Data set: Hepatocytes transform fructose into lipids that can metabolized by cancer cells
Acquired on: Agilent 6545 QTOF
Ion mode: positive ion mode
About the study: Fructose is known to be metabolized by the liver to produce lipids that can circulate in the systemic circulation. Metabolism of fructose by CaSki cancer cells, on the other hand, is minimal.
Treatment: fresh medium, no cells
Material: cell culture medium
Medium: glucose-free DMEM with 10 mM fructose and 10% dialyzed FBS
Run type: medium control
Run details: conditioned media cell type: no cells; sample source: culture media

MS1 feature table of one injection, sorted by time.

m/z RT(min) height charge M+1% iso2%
788.6 9.74 3.6e2 - - -
659.5 9.75 5.7e2 - - -
484.4 9.76 3.2e2 - - -
540.3 9.77 3.6e2 - - -
748.8 9.78 6.2e2 - - -
738.4 9.78 4.2e2 - - -
703.5 9.78 2.9e2 - - -
682.0 9.80 3.4e2 - - -
1166.7 9.80 3.0e2 - - -
820.5 9.80 2.6e2 - - -
892.5 9.81 3.3e2 - - -
637.5 9.82 3.8e2 - - -
412.9 9.83 4.7e2 - - -
638.0 9.83 3.0e2 - - -
1122.7 9.83 2.6e2 - - -
744.6 9.85 5.0e2 - - -
1144.7 9.85 2.8e2 - - -
214.9 9.86 3.6e2 - - -
786.8 9.86 2.6e2 - - -
408.3 9.87 3.5e2 - - -
528.4 9.94 3.2e2 - - -
408.3 9.95 3.0e2 - - -
1122.7 9.96 2.7e2 - - -
892.5 9.97 4.1e2 - - -
704.0 9.97 3.1e2 - - -
1144.7 9.99 3.3e2 - - -
298.3 9.99 3.3e2 - - -
236.9 9.99 3.1e2 - - -
1166.7 10.00 3.1e2 - - -
700.6 10.01 5.6e2 - - -
704.5 10.01 4.0e2 - - -
593.4 10.02 6.3e2 - - -
484.4 10.02 4.2e2 - - -
858.7 10.03 3.4e2 - - -
924.8 10.03 2.7e2 - - -
660.0 10.04 4.1e2 - - -
748.8 10.06 6.0e2 - - -
616.0 10.06 5.0e2 - - -
257.3 10.06 3.8e2 - - -
682.0 10.08 2.9e2 - - -
593.9 10.09 3.5e2 - - -
791.6 10.12 3.7e2 - - -
792.1 10.13 5.6e2 - - -
656.5 10.13 3.6e2 - - -
1034.7 10.15 2.8e2 - - -
1188.7 10.15 2.6e2 - - -
656.5 10.16 3.9e2 - - -
257.2 10.17 4.4e2 - - -
924.8 10.17 3.4e2 - - -
434.8 10.18 5.3e2 - - -
769.5 10.18 5.0e2 - - -
549.4 10.18 3.3e2 - - -
338.3 10.18 3.1e2 - - -
263.3 10.19 4.4e2 - - -
770.0 10.19 4.4e2 - - -
224.9 10.19 3.4e2 - - -
236.9 10.19 5.5e2 - - -
301.2 10.19 5.4e2 - - -
1144.7 10.19 3.3e2 - - -
565.5 10.19 3.0e2 - - -
632.8 10.20 3.8e2 - - -
326.3 10.20 2.9e2 - - -
1166.7 10.21 3.7e2 - - -
214.9 10.22 5.1e2 - - -
279.2 10.22 3.0e2 - - -
484.4 10.23 3.5e2 - - -
565.5 10.23 3.1e2 - - -
265.3 10.24 4.8e2 - - -
228.2 10.24 4.5e2 - - -
456.8 10.24 4.4e2 - - -
610.8 10.24 3.9e2 - - -
278.2 10.24 3.5e2 - - -
638.0 10.25 4.2e2 - - -
523.3 10.26 3.4e2 - - -
565.6 10.26 2.9e2 - - -
748.0 10.27 5.9e2 - - -
431.4 10.27 4.1e2 - - -
716.4 10.27 3.8e2 - - -
571.9 10.30 3.0e2 - - -
864.5 10.30 2.9e2 - - -
224.9 10.34 3.3e2 - - -
593.9 10.36 4.0e2 - - -
1012.7 10.37 4.4e2 - - -
848.5 10.37 3.9e2 - - -
892.5 10.37 3.0e2 - - -
936.6 10.38 3.0e2 - - -
1166.7 10.38 2.5e2 - - -
1144.7 10.40 2.8e2 - - -
458.4 10.41 4.5e2 - - -
638.0 10.41 4.0e2 - - -
760.5 10.42 4.7e2 - - -
792.8 10.45 5.9e2 - - -
610.8 10.45 3.9e2 - - -
704.5 10.46 6.1e2 - - -
1144.7 10.47 3.3e2 - - -
473.4 10.48 3.9e2 - - -
632.8 10.49 4.2e2 - - -
616.0 10.49 3.7e2 - - -
836.8 10.51 4.7e2 - - -
682.8 10.51 4.1e2 - - -
484.4 10.52 3.8e2 - - -
527.4 10.54 4.1e2 - - -
892.5 10.58 3.7e2 - - -
412.9 10.58 3.8e2 - - -
591.6 10.60 3.9e2 - - -
836.8 10.63 4.6e2 - - -
214.9 10.64 3.9e2 - - -
440.4 10.66 3.2e2 - - -
236.9 10.66 3.0e2 - - -
224.9 10.67 3.9e2 - - -
549.9 10.67 3.1e2 - - -
716.4 10.69 4.3e2 - - -
505.4 10.72 3.4e2 - - -
1012.7 10.74 3.6e2 - - -
748.8 10.75 5.6e2 - - -
565.4 10.75 2.8e2 - - -
880.7 10.77 2.7e2 - - -
610.8 10.77 2.9e2 - - -
634.5 10.80 2.2e2 - - -
1034.7 10.83 2.7e2 - - -
214.9 10.84 3.0e2 - - -
594.4 10.90 5.6e2 - - -
483.4 10.94 2.9e2 - - -
311.3 10.97 5.7e2 - - -
704.0 10.97 3.8e2 - - -
748.7 10.99 4.9e2 - - -
299.3 11.00 4.4e2 - - -
1124.8 11.01 3.2e2 - - -
704.5 11.03 3.5e2 - - -
527.9 11.03 3.1e2 - - -
484.4 11.04 4.0e2 - - -
473.4 11.04 2.9e2 - - -
214.9 11.05 3.8e2 - - -
1012.7 11.05 3.7e2 - - -
236.9 11.05 3.4e2 - - -
374.3 11.06 5.3e2 - - -
892.5 11.06 3.3e2 - - -
319.3 11.06 5.6e2 - - -
748.8 11.06 4.4e2 - - -
1080.8 11.07 5.6e2 - - -
936.6 11.11 3.0e2 - - -
505.4 11.12 3.4e2 - - -
682.7 11.12 3.3e2 - - -
456.8 11.16 4.4e2 - - -
946.8 11.16 4.0e2 - - -
748.8 11.16 4.0e2 - - -
478.4 11.16 3.0e2 - - -
371.1 11.17 4.8e2 - - -
1036.8 11.19 6.1e2 1 71 -
236.9 11.19 3.2e2 - - -
990.7 11.21 3.5e2 - - -
473.4 11.22 3.5e2 - - -
682.0 11.22 3.1e2 - - -
880.7 11.26 3.1e2 - - -
660.0 11.27 2.7e2 - - -
816.6 11.27 2.6e2 - - -
681.5 11.29 4.3e2 - - -
748.8 11.29 4.0e2 - - -
703.5 11.31 2.8e2 - - -
340.4 11.33 4.4e2 - - -
401.3 11.35 3.7e2 - - -
527.9 11.35 3.6e2 - - -
236.9 11.37 3.9e2 - - -
660.5 11.38 4.7e2 - - -
412.9 11.38 3.2e2 - - -
892.5 11.38 3.0e2 - - -
748.8 11.39 4.8e2 - - -
880.7 11.39 3.3e2 - - -
772.6 11.41 2.6e2 - - -
990.7 11.45 4.6e2 - - -
704.5 11.45 4.5e2 - - -
484.4 11.45 4.2e2 - - -
816.6 11.45 3.2e2 - - -
610.8 11.45 3.1e2 - - -
858.7 11.46 3.5e2 - - -
214.9 11.46 3.3e2 - - -
672.4 11.48 3.1e2 - - -
632.8 11.48 2.9e2 - - -
748.7 11.50 3.1e2 - - -
792.8 11.51 5.1e2 - - -
440.5 11.51 3.1e2 - - -
461.4 11.55 5.2e2 - - -
571.9 11.56 4.3e2 - - -
716.4 11.56 3.4e2 - - -
892.5 11.57 3.1e2 - - -
593.9 11.57 2.8e2 - - -
392.3 11.58 4.6e2 - - -
492.4 11.61 5.9e2 - - -
948.7 11.62 2.8e2 - - -
429.2 11.64 3.3e2 - - -
549.9 11.65 2.9e2 - - -
704.5 11.65 3.3e2 - - -
412.9 11.67 4.1e2 - - -
892.5 11.67 3.0e2 - - -
505.4 11.68 4.4e2 - - -
748.8 11.69 4.3e2 - - -
990.7 11.69 3.0e2 - - -
1012.7 11.69 2.8e2 - - -
286.9 11.71 3.4e2 - - -
324.3 11.71 3.2e2 - - -
